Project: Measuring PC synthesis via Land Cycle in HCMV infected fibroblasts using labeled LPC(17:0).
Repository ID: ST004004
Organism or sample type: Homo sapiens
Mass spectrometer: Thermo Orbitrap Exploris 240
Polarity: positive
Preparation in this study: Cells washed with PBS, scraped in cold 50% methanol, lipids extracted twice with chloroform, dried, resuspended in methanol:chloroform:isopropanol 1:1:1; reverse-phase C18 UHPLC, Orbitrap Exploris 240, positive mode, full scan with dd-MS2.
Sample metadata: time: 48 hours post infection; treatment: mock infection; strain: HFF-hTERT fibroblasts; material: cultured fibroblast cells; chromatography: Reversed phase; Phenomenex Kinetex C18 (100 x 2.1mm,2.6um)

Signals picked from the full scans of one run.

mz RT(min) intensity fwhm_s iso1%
726.6417 5.65 1.4e5 4 -
445.3489 5.65 1.2e5 6 -
824.7154 5.65 1.1e5 3 -
299.2944 5.65 1.1e5 4 -
494.3108 5.65 1.1e5 4 -
466.2745 5.65 1.0e5 6 -
363.2528 5.65 9.7e4 13 -
702.4704 5.65 9.4e4 14 -
439.3193 5.65 9.2e4 6 -
728.6407 5.65 9.2e4 4 -
471.2138 5.65 9.1e4 11 -
472.4171 5.65 9.0e4 8 -
721.4903 5.65 8.6e4 5 -
517.2725 5.65 8.2e4 4 -
816.5741 5.65 8.0e4 6 -
409.1622 5.65 6.1e4 20 -
380.3526 5.65 6.1e4 9 -
462.1465 5.65 5.3e4 13 -
451.3004 5.66 7.2e5 5 24
444.3852 5.66 7.2e5 5 26
771.5744 5.66 7.1e5 6 49
443.2679 5.66 5.3e5 6 20
678.4706 5.66 3.6e5 6 -
450.3043 5.66 3.5e5 6 -
688.4991 5.66 3.3e5 4 39
669.4865 5.66 3.3e5 5 40
421.3092 5.66 2.8e5 5 24
801.5759 5.66 2.5e5 5 -
528.4796 5.66 2.3e5 3 -
809.6089 5.66 2.3e5 5 43
465.2498 5.66 2.3e5 4 -
500.4478 5.66 2.3e5 4 -
446.4201 5.66 2.2e5 5 -
424.3082 5.66 2.1e5 6 -
415.3577 5.66 1.8e5 6 -
783.6868 5.66 1.7e5 3 -
311.3138 5.66 1.7e5 6 -
622.4074 5.66 1.2e5 8 -
502.4101 5.66 1.2e5 9 -
502.3524 5.66 1.2e5 13 -
693.4548 5.66 1.2e5 4 -
768.5775 5.66 1.1e5 3 -
615.5384 5.66 1.0e5 11 -
786.6448 5.66 9.5e4 3 -
390.3575 5.66 8.9e4 4 -
420.3470 5.66 8.3e4 11 -
472.2856 5.66 7.5e4 6 -
630.5296 5.66 7.0e4 3 -
312.3260 5.67 6.7e5 5 22
734.5329 5.67 3.7e5 7 46
485.4359 5.67 2.6e5 5 -
399.3272 5.67 1.9e5 6 -
443.3890 5.67 1.8e5 6 -
799.7205 5.67 1.7e5 4 36
511.2551 5.67 1.6e5 6 -
520.3632 5.67 1.2e5 6 -
851.7299 5.67 1.1e5 4 -
419.2620 5.67 1.1e5 8 -
299.0618 5.67 1.1e5 20 -
419.3522 5.67 1.0e5 4 -
367.3361 5.67 1.0e5 8 -
542.4260 5.67 8.6e4 6 -
853.7305 5.67 8.0e4 3 -
688.2000 5.67 7.4e4 13 -
565.2508 5.67 5.5e4 4 -
468.3151 5.69 1.1e5 6 -
533.2374 5.69 1.0e5 6 -
692.4847 5.69 9.7e4 4 -
495.3076 5.69 9.7e4 6 -
470.3151 5.69 8.4e4 5 -
449.2730 5.69 7.1e4 4 -
283.2630 5.69 5.8e4 7 -
310.3104 5.70 5.8e5 6 -
441.3728 5.70 2.3e5 4 44
423.2139 5.70 1.8e5 100 32
381.1674 5.70 1.7e5 83 -
375.3470 5.70 5.4e4 6 -
677.5826 5.72 1.4e5 6 44
702.2136 5.72 1.3e5 9 54
724.5127 5.72 1.1e5 7 -
298.3104 5.73 2.4e5 8 26
722.5333 5.73 1.5e5 6 -
342.3368 5.73 1.0e5 4 -
808.6514 5.73 9.4e4 6 -
772.6143 5.73 7.2e4 3 -
1125.6896 5.73 7.1e4 4 -
457.1849 5.73 5.7e4 6 -
1147.6710 5.73 5.5e4 3 -
704.4866 5.74 1.9e5 8 56
411.3080 5.74 6.3e4 8 -
402.3216 5.75 3.8e5 4 23
327.2270 5.75 9.6e4 5 -
321.2102 5.75 7.7e4 4 -
486.4156 5.75 7.5e4 4 -
743.5805 5.75 6.4e4 5 49
331.3207 5.76 5.9e5 5 23
439.3571 5.76 1.0e5 5 -
389.1977 5.76 6.0e4 5 -
374.3436 5.76 5.6e4 5 -
728.5883 5.76 5.2e4 7 -
